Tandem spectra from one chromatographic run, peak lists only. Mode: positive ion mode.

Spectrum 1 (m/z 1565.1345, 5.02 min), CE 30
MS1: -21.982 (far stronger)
146.9815 100
184.0731 68
780.5494 53
807.5630 50
86.0964 50
781.5551 31
623.4969 29
597.4844 28
304.2156 28
806.5629 28

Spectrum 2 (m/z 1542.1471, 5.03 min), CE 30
184.0733 100
758.5686 10
784.5845 10
86.0964 10
1542.1451 6
124.9998 5

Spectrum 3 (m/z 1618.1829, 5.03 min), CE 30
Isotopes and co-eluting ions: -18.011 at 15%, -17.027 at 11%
184.0733 100
86.0963 12
785.5845 9
784.5873 8
835.6052 8
834.5945 7
185.0767 6
125.0000 5

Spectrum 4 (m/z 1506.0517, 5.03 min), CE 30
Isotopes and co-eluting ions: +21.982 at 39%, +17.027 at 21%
184.0734 100
626.5213 59
625.5179 56
599.5032 50
600.5054 46
313.2744 29
339.2874 24
95.0854 17
304.1969 17
81.0699 15

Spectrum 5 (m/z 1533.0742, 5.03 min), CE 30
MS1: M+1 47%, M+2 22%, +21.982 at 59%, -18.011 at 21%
184.0733 100
625.5189 96
626.5219 76
339.2888 29
767.5583 13
81.0697 11
119.0853 11
91.0541 10
79.0541 10
121.1009 9

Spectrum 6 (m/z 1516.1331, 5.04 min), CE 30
184.0733 100
758.5691 24
1516.1292 11
86.0965 9
732.5523 5
784.5803 5
124.9999 4

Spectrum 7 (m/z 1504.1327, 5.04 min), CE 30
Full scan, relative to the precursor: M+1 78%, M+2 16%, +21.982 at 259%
184.0734 100
86.0963 12
304.2172 10
720.5543 8
125.0000 7
784.5758 7

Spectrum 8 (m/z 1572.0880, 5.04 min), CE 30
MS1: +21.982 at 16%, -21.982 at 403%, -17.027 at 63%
806.5673 100
184.0733 98
146.9818 63
623.4999 47
86.0965 34
747.4936 28
601.5178 13
185.0773 10
186.0783 7
304.2030 7

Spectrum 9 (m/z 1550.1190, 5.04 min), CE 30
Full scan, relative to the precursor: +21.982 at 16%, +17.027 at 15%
184.0733 100
784.5853 16
86.0964 10
124.9998 5
766.5737 5

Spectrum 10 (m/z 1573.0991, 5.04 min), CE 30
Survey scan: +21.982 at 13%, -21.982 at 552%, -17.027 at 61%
146.9818 100
806.5681 91
184.0733 83
807.5688 83
86.0965 52
623.4995 41
624.5032 39
747.4918 31
748.4965 23
601.5167 14

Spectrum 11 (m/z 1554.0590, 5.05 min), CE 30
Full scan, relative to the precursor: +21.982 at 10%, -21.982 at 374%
788.5276 100
789.5294 96
184.0733 84
625.5179 53
647.5007 51
164.0084 51
626.5221 46
120.9662 45
648.5032 43
146.9818 31

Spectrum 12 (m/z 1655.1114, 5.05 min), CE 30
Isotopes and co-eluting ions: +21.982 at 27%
625.5189 100
626.5215 71
339.2894 38
184.0727 26
95.0853 15
304.2171 14
81.0698 12
340.2917 11
119.0853 10
83.0855 6

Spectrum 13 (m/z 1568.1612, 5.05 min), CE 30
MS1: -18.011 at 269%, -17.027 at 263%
184.0733 100
784.5847 14
86.0964 12
124.9999 6
1568.1625 5

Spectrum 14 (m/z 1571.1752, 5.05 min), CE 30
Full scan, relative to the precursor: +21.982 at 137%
184.0734 100
86.0965 17
185.0772 16
786.5878 9
125.0000 7
304.2126 6
785.5844 5
186.0779 4

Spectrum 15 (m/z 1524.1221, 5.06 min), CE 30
184.0733 100
758.5686 15
86.0964 9
766.5735 8
124.9998 4
1524.1367 3

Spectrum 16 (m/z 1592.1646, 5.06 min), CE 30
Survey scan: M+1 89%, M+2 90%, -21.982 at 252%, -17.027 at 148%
184.0734 100
86.0964 15
808.5838 9
784.5798 8
124.9998 8
304.2154 5
146.9817 3

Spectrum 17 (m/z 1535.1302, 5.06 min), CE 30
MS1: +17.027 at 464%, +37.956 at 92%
184.0733 100
185.0768 17
86.0964 12
768.5797 11
767.5770 10
626.5223 8
627.5267 7
124.9998 7
186.0776 6
769.5805 4

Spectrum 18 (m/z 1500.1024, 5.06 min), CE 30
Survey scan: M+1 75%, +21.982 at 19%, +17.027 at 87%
184.0733 100
784.5855 16
86.0966 8
124.9999 4
304.2171 3

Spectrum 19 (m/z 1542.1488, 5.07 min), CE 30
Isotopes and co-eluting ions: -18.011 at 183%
184.0734 100
758.5685 11
784.5844 10
86.0965 9
1542.1520 7
124.9999 6

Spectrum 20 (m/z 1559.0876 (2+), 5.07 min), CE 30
184.0733 100
652.5349 12
651.5358 12
625.5162 9
86.0966 9
766.5690 8
767.5729 8
185.0763 6
626.5180 6
304.2215 5

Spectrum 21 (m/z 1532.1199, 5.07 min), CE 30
184.0732 100
766.5736 25
625.5184 13
86.0964 9
124.9998 5

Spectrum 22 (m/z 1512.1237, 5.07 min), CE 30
184.0734 100
746.5690 15
86.0964 9
766.5720 8
1512.1346 5
625.5175 4
124.9999 4

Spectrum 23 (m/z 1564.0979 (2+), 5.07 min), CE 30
184.0733 100
146.9816 27
86.0964 26
806.5625 24
788.5561 18
729.4783 12
623.4971 12
304.2274 11
810.4923 10
124.9996 6

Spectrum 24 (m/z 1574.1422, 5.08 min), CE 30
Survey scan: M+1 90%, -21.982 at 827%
184.0733 100
86.0964 16
808.5806 14
146.9816 10
807.5694 7
766.5731 7
124.9998 5
806.5614 5
624.5002 5
1574.1486 4

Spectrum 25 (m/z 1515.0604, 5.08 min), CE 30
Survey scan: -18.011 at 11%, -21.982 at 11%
184.0733 100
626.5212 13
625.5206 13
767.5774 10
385.2741 9
86.0967 9
185.0770 8
304.1989 7
766.5679 6
124.9994 4

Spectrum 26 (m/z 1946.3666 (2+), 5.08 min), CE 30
184.0734 100
86.0963 18
788.5513 12
806.5614 12
146.9818 10
729.4803 9
623.5006 8
784.5803 7
810.4985 7
766.5717 7

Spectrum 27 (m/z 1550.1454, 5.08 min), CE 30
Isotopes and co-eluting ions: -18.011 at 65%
184.0732 100
784.5842 13
766.5743 9
86.0964 9
1550.1519 5
124.9998 5

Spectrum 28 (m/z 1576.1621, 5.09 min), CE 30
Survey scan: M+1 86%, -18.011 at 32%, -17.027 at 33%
184.0733 100
86.0964 10
810.6113 8
784.5844 7
766.5751 6
1576.1666 5
124.9998 5
792.5891 4

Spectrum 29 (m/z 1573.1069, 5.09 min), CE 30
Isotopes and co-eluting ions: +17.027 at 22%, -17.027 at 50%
806.5668 100
146.9817 97
184.0733 91
807.5698 87
86.0964 52
623.5015 44
747.4916 31
624.5024 31
748.4994 25
788.5519 24

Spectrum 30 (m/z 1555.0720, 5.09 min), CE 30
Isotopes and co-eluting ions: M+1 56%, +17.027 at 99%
184.0733 100
788.5498 43
146.9817 40
789.5510 40
86.0964 33
729.4825 23
730.4858 21
185.0771 19
625.5208 10
626.5197 9

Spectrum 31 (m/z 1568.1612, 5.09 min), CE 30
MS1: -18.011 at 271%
184.0732 100
784.5843 32
86.0964 10
1568.1620 9
124.9998 5

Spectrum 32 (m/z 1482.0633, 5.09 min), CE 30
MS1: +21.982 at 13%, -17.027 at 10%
184.0734 100
625.5187 20
766.5729 19
575.5031 17
86.0965 9
339.2904 5
716.5558 4
124.9999 4

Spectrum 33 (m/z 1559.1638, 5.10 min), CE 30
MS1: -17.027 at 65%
184.0733 100
86.0965 11
793.5936 7
124.9998 6
792.5903 6
766.5734 6
185.0768 6
767.5791 5
1559.1610 4

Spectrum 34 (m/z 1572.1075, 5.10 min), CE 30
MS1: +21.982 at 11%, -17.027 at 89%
184.0734 100
806.5664 75
146.9818 46
623.5009 36
86.0965 31
788.5562 21
747.4936 19
185.0770 13
729.4843 10
1572.1244 8

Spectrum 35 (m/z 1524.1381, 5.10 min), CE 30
184.0733 100
86.0964 11
758.5699 9
766.5731 8
124.9998 5
1524.1484 4

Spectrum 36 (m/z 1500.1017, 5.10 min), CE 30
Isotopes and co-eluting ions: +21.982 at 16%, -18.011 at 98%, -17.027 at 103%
184.0733 100
784.5841 18
86.0964 10
124.9998 5

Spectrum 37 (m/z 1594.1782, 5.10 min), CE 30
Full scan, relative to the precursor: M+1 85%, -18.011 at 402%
184.0734 100
86.0964 15
784.5872 8
124.9997 8
810.5986 7
806.5605 4
304.2018 4
146.9818 4

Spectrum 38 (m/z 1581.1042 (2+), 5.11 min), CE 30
184.0734 100
625.5187 31
626.5225 27
766.5682 14
767.5765 14
339.2906 10
86.0965 10
185.0772 9
146.9819 7
814.5588 5

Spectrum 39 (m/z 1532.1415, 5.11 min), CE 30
184.0733 100
766.5741 29
86.0964 9
1532.1475 5
124.9999 4

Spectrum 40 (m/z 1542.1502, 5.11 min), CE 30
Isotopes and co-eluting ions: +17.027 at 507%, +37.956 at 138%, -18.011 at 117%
184.0733 100
784.5848 11
758.5689 11
86.0965 9
1542.1581 7
124.9995 4
304.1962 4

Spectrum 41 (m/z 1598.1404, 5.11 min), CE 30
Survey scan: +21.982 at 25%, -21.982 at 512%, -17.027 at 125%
184.0734 100
86.0965 11
784.5866 9
785.5887 8
185.0774 6
146.9818 5
304.2050 4
124.9997 3

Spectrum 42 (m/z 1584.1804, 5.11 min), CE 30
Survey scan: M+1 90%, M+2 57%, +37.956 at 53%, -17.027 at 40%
184.0733 100
792.5897 23
86.0965 12
124.9999 6
1584.1674 4

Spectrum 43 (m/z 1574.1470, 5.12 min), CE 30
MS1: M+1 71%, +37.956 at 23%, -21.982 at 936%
184.0733 100
86.0962 14
808.5768 11
146.9816 9
807.5670 7
124.9998 5
304.1912 4
304.2299 3
766.5687 3
806.5634 3

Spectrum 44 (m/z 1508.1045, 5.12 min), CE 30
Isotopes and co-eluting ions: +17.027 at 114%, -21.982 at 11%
184.0734 100
86.0965 12
792.5879 9
766.5732 8
601.5174 6
124.9997 5
716.5576 4
625.5188 3

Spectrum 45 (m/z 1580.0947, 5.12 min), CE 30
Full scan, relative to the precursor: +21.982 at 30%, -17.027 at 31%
184.0733 100
625.5185 28
766.5716 14
86.0964 14
185.0765 7
339.2892 7
601.5204 6
124.9997 6
784.5823 4
81.0700 3

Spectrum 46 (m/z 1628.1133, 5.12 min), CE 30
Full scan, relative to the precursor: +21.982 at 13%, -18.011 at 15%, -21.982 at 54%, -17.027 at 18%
629.5499 100
630.5533 83
95.0855 16
81.0700 14
184.0737 12
814.5587 11
93.0700 10
815.5613 9
146.9818 9
71.0856 8

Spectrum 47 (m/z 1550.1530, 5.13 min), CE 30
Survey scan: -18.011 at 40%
184.0733 100
784.5844 11
86.0964 11
766.5738 10
1550.1493 5
124.9999 5

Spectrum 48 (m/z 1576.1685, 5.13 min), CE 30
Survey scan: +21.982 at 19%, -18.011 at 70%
184.0733 100
86.0964 11
792.5891 8
784.5842 8
124.9998 6
1576.1681 4

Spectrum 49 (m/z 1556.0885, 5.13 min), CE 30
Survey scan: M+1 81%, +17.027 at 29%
601.5187 100
184.0733 30
81.0699 14
95.0856 13
304.2093 7
109.1013 7
83.0856 6
629.5464 6
86.0965 5
121.1013 5

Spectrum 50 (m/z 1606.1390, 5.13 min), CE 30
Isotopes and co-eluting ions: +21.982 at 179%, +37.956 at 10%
184.0734 100
792.5876 18
651.5350 13
86.0964 9
304.2101 5
814.5670 4
124.9997 4
185.0762 4

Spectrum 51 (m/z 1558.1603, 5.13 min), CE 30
184.0733 100
86.0964 13
124.9998 7
185.0768 6
792.5908 5
766.5733 5
793.5920 5
767.5793 5

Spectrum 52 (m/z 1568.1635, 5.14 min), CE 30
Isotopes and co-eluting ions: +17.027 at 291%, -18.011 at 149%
184.0733 100
784.5843 17
86.0963 9
1568.1674 6
124.9999 6

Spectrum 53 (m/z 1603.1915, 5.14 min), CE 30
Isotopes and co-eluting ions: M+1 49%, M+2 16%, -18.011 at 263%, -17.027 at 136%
184.0733 100
86.0965 13
810.6006 7
124.9998 6
185.0768 6
793.5951 6
792.5919 6
811.6056 6
1603.1803 5

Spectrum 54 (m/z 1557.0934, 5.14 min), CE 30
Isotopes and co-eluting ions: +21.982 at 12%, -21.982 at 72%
601.5183 100
602.5226 79
184.0732 35
95.0855 23
81.0699 21
121.1014 13
109.1011 9
146.9816 8
814.5677 7
135.1167 7

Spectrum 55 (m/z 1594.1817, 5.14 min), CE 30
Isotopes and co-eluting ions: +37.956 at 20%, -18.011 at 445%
184.0734 100
810.6012 14
784.5831 12
86.0964 12
1594.1836 6
124.9999 5

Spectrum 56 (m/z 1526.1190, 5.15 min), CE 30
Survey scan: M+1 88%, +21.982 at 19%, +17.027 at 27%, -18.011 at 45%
184.0734 100
784.5847 18
86.0963 9
125.0000 5
1526.1320 4
304.2159 4

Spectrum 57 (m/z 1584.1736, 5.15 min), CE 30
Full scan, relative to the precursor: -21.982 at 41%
184.0734 100
86.0965 11
792.5896 10
793.5937 10
124.9999 6
185.0768 6

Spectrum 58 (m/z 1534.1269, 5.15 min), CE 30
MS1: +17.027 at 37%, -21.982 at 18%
184.0733 100
792.5890 11
86.0964 10
124.9999 5

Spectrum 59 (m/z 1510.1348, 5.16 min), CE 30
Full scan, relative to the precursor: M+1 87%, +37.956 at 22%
184.0734 100
768.5887 16
86.0965 9
124.9998 4
742.5756 3

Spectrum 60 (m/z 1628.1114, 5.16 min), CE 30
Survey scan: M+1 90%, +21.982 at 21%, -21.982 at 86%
629.5502 100
184.0733 45
814.5734 23
146.9818 13
304.2104 11
86.0965 11
95.0851 9
81.0699 8
755.4866 7
93.0697 4

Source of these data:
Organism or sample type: Homo sapiens
Mass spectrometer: Thermo Q Exactive HF hybrid Orbitrap
Sample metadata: time: 12 days; genotype: wild type; treatment: fatty acid supplementation; material: iPSC-derived cardiomyocytes; method: reversed phase C18, positive mode; mass range: highmz
Project: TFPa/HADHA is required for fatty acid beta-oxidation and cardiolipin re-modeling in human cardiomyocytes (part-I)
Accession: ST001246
